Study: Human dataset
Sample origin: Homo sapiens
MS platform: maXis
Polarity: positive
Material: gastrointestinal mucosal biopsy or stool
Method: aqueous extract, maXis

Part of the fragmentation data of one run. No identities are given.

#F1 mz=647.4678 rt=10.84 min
strong (>30%): 647.470
medium (5-30%): 593.941 571.262 562.021 560.975 559.888 537.005 513.536 510.293 499.413 447.375 438.506 429.985 419.462 409.096 397.897 395.071 380.169 350.003 342.190 339.214 339.173 321.031 313.311 297.064 296.879 290.902 282.037 267.180 236.119 225.096 222.150 184.069 180.947 144.010 120.078

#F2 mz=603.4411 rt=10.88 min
strong (>30%): 603.440
medium (5-30%): 550.353 527.727 524.672 520.224 500.662 456.803 451.682 449.888 421.369 388.218 361.203 351.254 351.157 349.219 342.782 342.301 338.885 337.938 337.181 301.140 276.827 269.929 265.069 263.095 261.000 252.045 236.889 215.881 207.029 195.068 187.011 183.058 171.017 151.000 114.025

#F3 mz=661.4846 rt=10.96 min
strong (>30%): 661.486
medium (5-30%): 582.131 550.213 544.609 514.094 469.974 460.759 431.995 413.074 393.685 382.205 382.043 376.322 363.000 359.241 354.989 343.180 336.160 335.163 331.137 301.131 300.214 280.228 276.137 276.090 273.057 244.053 224.062 202.023 201.123 196.989 184.834 173.145 163.110 44.945
weak (<5%): 239.236

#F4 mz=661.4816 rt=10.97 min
strong (>30%): 661.481
medium (5-30%): 611.892 602.200 535.960 505.321 485.300 456.014 325.119 247.206 232.144 222.032 199.971 184.986 178.010 177.112 166.004 144.960 95.083
weak (<5%): 563.384 539.417 539.103 508.059 395.320 381.717 348.206 341.980 335.165 307.215 255.087 225.042 221.082 215.018 189.821 184.073 175.115 152.055

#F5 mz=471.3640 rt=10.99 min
strong (>30%): 471.364
medium (5-30%): 441.796 413.321 366.744 348.709 323.783 315.015 213.932 197.019
weak (<5%): 462.895 429.796 388.230 368.844 368.723 346.727 342.859 337.386 334.973 317.958 315.175 293.791 286.804 285.218 273.221 235.076 229.947 208.077 197.922 187.041 187.000 171.041 169.022 160.914 152.067 134.986 129.014

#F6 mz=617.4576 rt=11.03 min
strong (>30%): 617.459 540.004
medium (5-30%): 565.296 558.012 494.000 477.987 475.991 458.000 457.717 455.982 433.989 415.965 413.976 413.919 393.975 386.954 373.969 351.960 334.942 333.952 331.953 311.949 290.925 289.945 287.945 270.006 269.933 266.203 266.014 265.934 249.992 229.917 208.926 204.975 183.136 129.973

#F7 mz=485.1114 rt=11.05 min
strong (>30%): 485.111
medium (5-30%): 470.715 443.691 410.767 381.938 377.325 371.217 357.131 357.063 343.216 307.877 301.063 300.060 297.218 297.085 282.048 273.070 244.948 243.069 232.062 227.040 225.105 225.041 209.050 196.899 194.938 187.000 181.054 173.876 171.002 166.027 163.016 162.983 149.041 136.991 120.082

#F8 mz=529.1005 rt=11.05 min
strong (>30%): 529.101 341.303
medium (5-30%): 527.207 527.172 503.674 486.829 447.101 444.059 418.026 406.077 386.809 384.912 382.715 369.837 356.986 336.131 331.222 322.961 299.182 295.959 290.011 267.263 255.115 215.018 211.119 202.996 191.033 189.000 177.999 177.054 173.023 158.117 155.016 150.149 148.004 117.070

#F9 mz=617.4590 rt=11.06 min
strong (>30%): 617.459 540.003
medium (5-30%): 558.009 477.992 475.993 457.980 455.985 413.976 393.970 353.959 351.966 331.951 274.934 248.990
weak (<5%): 602.014 590.419 538.010 469.734 447.896 437.753 437.033 428.709 415.975 394.210 373.968 349.956 343.821 334.728 333.785 332.947 329.949 307.313 287.991 273.964 255.011 141.187

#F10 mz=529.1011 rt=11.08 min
strong (>30%): 529.101
medium (5-30%): 346.971 342.302 341.303
weak (<5%): 511.798 488.124 447.686 417.046 405.086 388.727 385.969 371.219 356.722 354.297 352.723 347.967 344.971 342.340 342.175 326.971 313.951 311.045 305.823 305.246 295.983 291.082 283.117 276.927 267.960 259.913 252.958 251.121 184.074 155.013 103.044 94.932

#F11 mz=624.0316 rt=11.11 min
strong (>30%): 622.028
medium (5-30%): 540.004 477.988

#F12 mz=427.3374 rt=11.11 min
strong (>30%): 427.337
medium (5-30%): 425.311 415.895 384.740 382.225 344.978 337.704 337.151 333.912 326.324 312.861 285.006 267.076 264.118 249.866 233.029 225.093 221.044 217.910 212.032 191.080 189.006 184.073 179.021 171.111 165.973 160.994 158.030 154.966 154.020 150.010 128.870 121.967 118.944 115.962 113.002

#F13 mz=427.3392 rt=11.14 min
strong (>30%): 427.338
medium (5-30%): 424.721 393.330 375.725 366.203 363.758 359.023 344.963 339.665 326.961 315.835 313.265 312.081 301.134 293.107 283.244 278.932 274.816 273.063 266.096 259.048 249.828 224.048 220.055 211.026 199.146 185.075 185.005 184.072 166.984 143.957 141.951 133.055 131.084 130.932 117.979

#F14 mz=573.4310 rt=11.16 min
strong (>30%): 573.430
medium (5-30%): 438.198 317.791 215.056 209.007 132.014
weak (<5%): 541.945 527.074 526.737 521.671 487.689 486.668 471.651 466.651 439.505 428.001 425.996 405.742 386.727 361.808 337.339 327.064 285.177 273.892 265.286 229.032 225.051 217.160 201.021 199.025 196.944 184.129 184.086 152.050 147.055 102.060

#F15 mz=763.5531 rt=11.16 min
strong (>30%): 763.549 184.071
medium (5-30%): 757.345 754.017 711.243 664.348 649.857 596.928 590.873 573.050 572.826 537.056 522.616 521.290 482.344 475.679 400.959 382.762 380.215 347.272 335.902 309.271 289.132 265.104 258.112 230.122 202.075 199.106 168.067 154.094 144.124 136.071 130.066 125.067 125.000 120.082

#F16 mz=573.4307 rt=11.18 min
strong (>30%): 573.431
weak (<5%): 544.595 528.855 502.719 495.308 487.399 478.819 466.163 460.208 457.437 450.930 445.233 439.357 419.115 393.740 384.744 373.178 372.169 337.201 336.160 333.164 321.231 311.136 277.062 276.801 253.097 215.961 212.959 184.074 182.894 175.012 173.093 163.059 162.066 134.029 121.100

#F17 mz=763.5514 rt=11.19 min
strong (>30%): 763.552 184.073
medium (5-30%): 732.880 716.421 613.840 527.252 521.880 514.861 496.185 481.903 475.059 449.239 423.984 395.707 385.341 374.093 369.222 358.167 349.212 329.023 326.148 321.237 291.004 288.169 285.144 282.114 252.920 235.124 234.098 228.100 190.018 185.115 185.076 171.119 141.105 129.105

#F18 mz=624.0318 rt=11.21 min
strong (>30%): 622.029
medium (5-30%): 540.005
weak (<5%): 477.988

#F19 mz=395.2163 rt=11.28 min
strong (>30%): 313.162 207.066 199.025 198.999 191.000 189.003 186.978 185.008 184.984 181.049 177.005 176.982 174.988 173.010 170.993 167.033 158.993 157.014 156.978 153.018 142.997
medium (5-30%): 333.174 331.174 213.035 209.080 203.023 200.993 187.024 187.002 183.042 167.005 155.012 145.013 132.995 130.997 116.979

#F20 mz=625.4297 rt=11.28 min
strong (>30%): 623.026 622.023
medium (5-30%): 540.000 477.983
weak (<5%): 558.010 541.004

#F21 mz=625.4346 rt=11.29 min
strong (>30%): 623.032 622.028
medium (5-30%): 540.003 477.988
weak (<5%): 558.014 475.991 393.969

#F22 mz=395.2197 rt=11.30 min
strong (>30%): 313.166 199.024 189.005 185.010 184.985 174.989 173.010 170.993 158.994 130.999
medium (5-30%): 349.189 333.171 331.178 309.151 255.092 215.055 203.020 200.997 199.002 195.070 193.022 191.003 187.021 186.977 181.053 177.002 167.033 167.009 158.973 157.015 153.019 145.013 144.996 142.004 140.001 116.973

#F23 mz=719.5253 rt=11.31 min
strong (>30%): 719.527
medium (5-30%): 440.314 411.266 291.194 283.144 255.141 185.076 184.073 162.909 129.106
weak (<5%): 717.113 716.299 449.024 409.688 379.874 373.228 356.249 352.201 314.219 312.147 309.152 308.687 307.857 301.135 298.814 263.202 263.002 241.124 233.157 213.064 213.038 195.074 189.017 161.980 133.090 130.064

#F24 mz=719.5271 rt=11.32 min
strong (>30%): 719.526
medium (5-30%): 506.354 184.074 171.114
weak (<5%): 655.036 594.425 579.377 545.194 519.399 507.406 498.725 479.180 455.785 415.198 405.834 400.160 395.102 360.176 333.081 324.979 322.665 311.221 300.135 275.216 273.261 272.207 268.094 244.123 242.060 239.159 185.164 169.125 159.096 136.069 125.020 110.103

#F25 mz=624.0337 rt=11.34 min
strong (>30%): 622.029
medium (5-30%): 540.005 477.988
weak (<5%): 558.016

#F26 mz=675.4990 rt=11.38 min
strong (>30%): 675.502
weak (<5%): 672.524 653.414 611.828 605.042 595.424 579.315 567.378 564.191 544.581 543.812 541.052 436.240 418.957 398.258 381.278 378.183 319.225 285.006 261.058 256.075 240.076 235.024 226.077 185.080 184.073 177.001 153.063 152.058 144.110 141.062 136.074 113.978 110.073 109.104 95.959

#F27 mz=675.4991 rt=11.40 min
strong (>30%): 675.499
medium (5-30%): 184.072
weak (<5%): 673.555 644.183 545.087 544.340 514.117 509.983 509.337 488.739 478.936 455.772 438.959 437.075 412.844 400.203 387.016 378.670 349.238 342.072 341.855 328.018 327.902 327.232 310.191 292.158 272.069 255.099 253.078 235.170 188.004 170.955 157.099 157.024 144.005 125.036

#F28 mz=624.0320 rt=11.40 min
strong (>30%): 622.028
medium (5-30%): 540.004 477.988
weak (<5%): 558.015

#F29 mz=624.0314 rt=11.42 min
strong (>30%): 622.028
medium (5-30%): 540.005
weak (<5%): 558.014 477.989 393.969

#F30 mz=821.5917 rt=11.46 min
strong (>30%): 821.595 184.073
medium (5-30%): 807.948 647.796 641.850 633.167 600.766 568.851 542.093 509.247 485.729 467.207 378.875 337.193 336.255 336.153 331.197 322.979 296.188 295.248 270.998 257.190 249.191 209.093 203.072 189.044 187.108 186.082 185.078 183.149 183.039 157.096 131.045 124.998 120.080 101.067

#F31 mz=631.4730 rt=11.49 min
strong (>30%): 631.473
medium (5-30%): 532.822 355.193 354.193 337.180 336.171 301.134 266.095 252.082 142.157 126.881
weak (<5%): 629.526 603.312 591.154 567.411 545.124 528.773 454.936 436.116 387.107 367.730 360.188 350.186 339.156 322.235 277.082 264.270 255.065 224.048 213.026 211.094 203.030 199.098 184.076 184.011 135.995

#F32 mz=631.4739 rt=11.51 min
strong (>30%): 631.474
medium (5-30%): 355.190 336.173 301.137
weak (<5%): 629.302 565.939 534.870 492.839 473.363 473.263 436.830 404.922 403.156 393.346 375.209 371.196 358.206 351.256 337.189 334.157 321.142 316.871 291.045 252.075 250.064 249.109 248.066 224.176 212.047 198.059 189.000 188.018 186.147 179.040 162.909 141.975

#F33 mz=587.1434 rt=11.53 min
strong (>30%): 587.144
medium (5-30%): 565.646 559.013 558.021 546.137 531.240 504.330 459.778 456.256 439.135 418.027 417.040 415.457 413.986 408.747 405.942 393.987 358.203 353.041 347.988 328.227 320.957 277.142 247.073 246.956 237.024 236.086 235.115 227.899 215.120 199.126 192.995 184.070 136.062 110.069 101.071

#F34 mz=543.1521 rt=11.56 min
strong (>30%): 543.151
medium (5-30%): 541.369 488.102 465.336 433.070 431.793 409.346 406.355 387.169 383.163 369.199 358.169 350.896 345.999 344.990 327.190 321.234 290.940 284.946 284.070 283.047 250.187 239.070 208.967 204.900 197.919 196.947 181.022 171.975 171.017 156.984 155.038 141.996 121.967 116.906 93.068

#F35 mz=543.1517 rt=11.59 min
strong (>30%): 543.153
medium (5-30%): 361.021
weak (<5%): 500.387 477.714 423.653 406.319 391.940 361.097 353.022 344.003 342.900 341.018 340.794 339.357 330.181 326.982 321.213 301.079 294.947 287.084 283.056 274.949 265.146 263.163 258.255 256.139 256.008 250.010 225.042 217.157 211.049 190.043 189.131 183.916 158.965 136.057

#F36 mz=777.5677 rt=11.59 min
strong (>30%): 777.565
medium (5-30%): 774.559 644.310 320.170 184.071 169.197
weak (<5%): 683.071 676.944 641.341 610.000 605.511 542.755 497.292 439.213 426.772 399.313 374.243 365.131 351.012 341.168 323.068 288.136 287.148 286.209 258.118 245.141 231.151 226.147 213.090 196.075 192.087 144.079 135.948 117.089 110.069 101.066

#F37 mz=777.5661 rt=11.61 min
strong (>30%): 777.565 184.072
medium (5-30%): 506.081 226.123
weak (<5%): 775.488 774.967 731.369 715.889 680.305 668.915 635.681 594.978 585.257 564.436 547.889 516.206 493.346 471.211 449.277 445.187 407.979 365.135 352.234 324.922 319.171 318.823 308.303 299.137 275.208 265.250 249.159 245.072 207.112 167.063 157.064 136.076

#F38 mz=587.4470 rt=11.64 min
strong (>30%): 587.446
weak (<5%): 577.799 566.355 558.016 552.374 527.380 508.230 499.876 494.013 483.222 478.680 431.689 419.022 417.826 395.150 361.222 346.132 339.731 330.955 314.875 314.085 277.214 256.928 238.063 228.025 184.073 171.030 168.005 166.945 165.989 163.018 160.997 149.138 148.110 131.068 98.973

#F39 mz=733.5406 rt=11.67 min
strong (>30%): 733.542 184.073
weak (<5%): 723.793 698.608 697.390 582.030 543.117 534.360 528.385 524.868 495.260 491.040 408.036 399.194 393.728 384.873 338.863 335.134 324.012 316.072 314.988 302.153 282.953 281.050 278.109 239.242 233.922 199.112 185.076 178.113 167.076 159.116 148.127 120.968 117.093 114.954

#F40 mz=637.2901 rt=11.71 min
strong (>30%): 637.286 581.226 525.164
medium (5-30%): 583.235 582.229 526.167 469.115 393.076 338.015 337.014 240.045 163.009 147.113
weak (<5%): 394.079
